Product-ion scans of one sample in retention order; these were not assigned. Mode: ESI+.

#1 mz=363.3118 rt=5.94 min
strong (>30%): 363.3134 195.1235 133.0862 325.2759 345.2433 175.1430 263.2452 123.0411 201.1697 347.1613

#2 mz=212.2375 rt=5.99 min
strong (>30%): 212.2366
medium (5-30%): 83.0825 109.1032 99.0462 125.0982 149.0609 175.1169 176.1152 139.1560 147.1206

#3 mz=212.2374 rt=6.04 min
strong (>30%): 212.2384
medium (5-30%): 98.9863 134.1021 169.0847 151.1140 193.1615 85.0630 169.1235 195.1004 152.1520

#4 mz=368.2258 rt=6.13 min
strong (>30%): 327.1996 345.2111 328.2012 185.0262
medium (5-30%): 91.0548 171.0120 346.2146 107.0689 159.0115 199.0429

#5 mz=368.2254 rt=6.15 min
strong (>30%): 327.1994 345.2102 328.2001 366.2904
medium (5-30%): 346.2087 91.0544 185.0265 171.0109 199.0418 159.0113

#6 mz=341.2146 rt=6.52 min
strong (>30%): 341.2148
medium (5-30%): 185.0279 339.2878 298.2835 171.0106 323.2650 199.0453 278.7285 159.0103 83.0871

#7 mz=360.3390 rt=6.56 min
strong (>30%): 360.3402 324.3633
medium (5-30%): 325.3666 184.2059
weak (<5%): 186.2223 341.2119 326.3688 342.2229 91.0557 182.1907

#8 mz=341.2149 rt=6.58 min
strong (>30%): 341.2163 200.1997 323.2575 91.0524 185.2094 113.0936
medium (5-30%): 130.0740 185.0279 305.2558 163.1481

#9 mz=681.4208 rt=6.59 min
strong (>30%): 359.2261 341.2130 678.4797
medium (5-30%): 360.2235 679.4785 323.2048 342.2178 331.1772 611.3451 185.0303

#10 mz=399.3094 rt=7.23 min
strong (>30%): 399.3082
weak (<5%): 397.2553 199.0730 397.2956 219.2077 175.1130 353.2921 397.3378 382.3301 174.0973

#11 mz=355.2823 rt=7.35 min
strong (>30%): 355.2816
weak (<5%): 95.0843 353.3219 147.1132 353.3575 186.2294 337.2648 207.1419 339.3330 335.2886

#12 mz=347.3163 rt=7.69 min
strong (>30%): 151.0963 89.0595 347.3190 133.0866
medium (5-30%): 97.1053 111.1193 305.2466 141.1640 193.1200 285.2808

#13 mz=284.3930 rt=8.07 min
strong (>30%): 135.1627 129.1361 149.1832 88.1071 177.2273 93.1015 125.1404 102.1265 153.1808 195.2429

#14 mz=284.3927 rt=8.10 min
strong (>30%): 97.1319 129.1385 157.1782 163.2066 95.1152 102.1291 181.2258 135.1629 153.1830 121.1410

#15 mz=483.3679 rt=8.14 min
strong (>30%): 483.3685
medium (5-30%): 481.3599 445.3705 481.2437 125.0982 126.0983 109.0977 97.0993 135.1160 95.0852

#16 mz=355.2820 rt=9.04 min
strong (>30%): 355.2819
weak (<5%): 353.2206 313.3248 281.1998 81.0752 131.0849 230.2094 287.0538 95.1145 289.0580

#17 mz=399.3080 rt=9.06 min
strong (>30%): 399.3079
medium (5-30%): 397.3920 299.1582 397.3610 199.0739
weak (<5%): 257.2278 336.2433 397.2912 153.1664 95.0873

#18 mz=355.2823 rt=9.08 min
strong (>30%): 355.2821
medium (5-30%): 353.2175
weak (<5%): 108.0951 85.1014 285.2915 294.7129 211.2027 244.1133 134.0881 232.1832

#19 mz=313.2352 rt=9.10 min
strong (>30%): 313.2347
medium (5-30%): 311.2611 311.1930 162.0630 115.9648 303.2029
weak (<5%): 153.1269 291.6800 275.1949 295.1158

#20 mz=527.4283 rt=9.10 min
strong (>30%): 527.4278
medium (5-30%): 525.4081
weak (<5%): 383.3349 511.4151 255.2357 524.5979 131.0803 166.0863 269.2483 140.1237

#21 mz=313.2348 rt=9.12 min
strong (>30%): 313.2355
weak (<5%): 311.3011 161.0876 311.1879 191.0891 249.1805 141.1328 163.1480 270.1082 298.2902

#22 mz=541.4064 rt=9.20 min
strong (>30%): 541.4062 539.4320 538.5872
medium (5-30%): 539.5922 538.4140 538.3802 313.2353 538.3292 445.3214 209.1852

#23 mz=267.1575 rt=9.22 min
strong (>30%): 267.1573 186.1143
medium (5-30%): 172.0964 101.0596 249.1482 194.0808 187.1160 207.1317 245.1893 251.2057

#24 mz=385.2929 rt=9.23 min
strong (>30%): 385.2924
medium (5-30%): 383.3150 383.2772 159.1131 367.3333 201.1735 85.0685 350.3354 247.0950 123.1226

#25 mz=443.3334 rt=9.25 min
strong (>30%): 443.3354
medium (5-30%): 441.3007 441.3621 308.1594 109.1040 198.1247 384.3593 428.2872 124.0397 388.1178

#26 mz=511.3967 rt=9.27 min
strong (>30%): 511.3962
medium (5-30%): 509.4101
weak (<5%): 508.3372 492.4402 509.3573 468.4009 493.4203 469.3596 267.1599 189.1597

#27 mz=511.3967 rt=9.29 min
strong (>30%): 511.3972
medium (5-30%): 509.4204 469.3293
weak (<5%): 509.3935 509.4043 509.2698 267.1520 492.4291 357.2377 268.1141

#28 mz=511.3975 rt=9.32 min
strong (>30%): 511.3953
medium (5-30%): 509.4193
weak (<5%): 268.1220 231.1273 469.3388 509.3880 508.5383 267.1525 149.1352 283.1459

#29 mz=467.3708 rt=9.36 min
strong (>30%): 467.3712
medium (5-30%): 465.3729 451.3612 205.0852 419.4019 177.1219
weak (<5%): 448.4018 271.1109 406.3188 424.3617

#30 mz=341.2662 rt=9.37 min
strong (>30%): 341.2664
medium (5-30%): 322.2589 155.1087 339.2623 172.1382 191.1084 240.2263 314.1665 305.2245 301.1382

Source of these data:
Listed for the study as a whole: Homo sapiens, environmental samples
Instrument: maXis
Preparation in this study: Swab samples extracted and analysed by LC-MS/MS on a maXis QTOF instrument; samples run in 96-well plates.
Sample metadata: material: house floor surface
Title: Amazon skin and environmental samples
Keywords: Amazon, skin, environment
Repository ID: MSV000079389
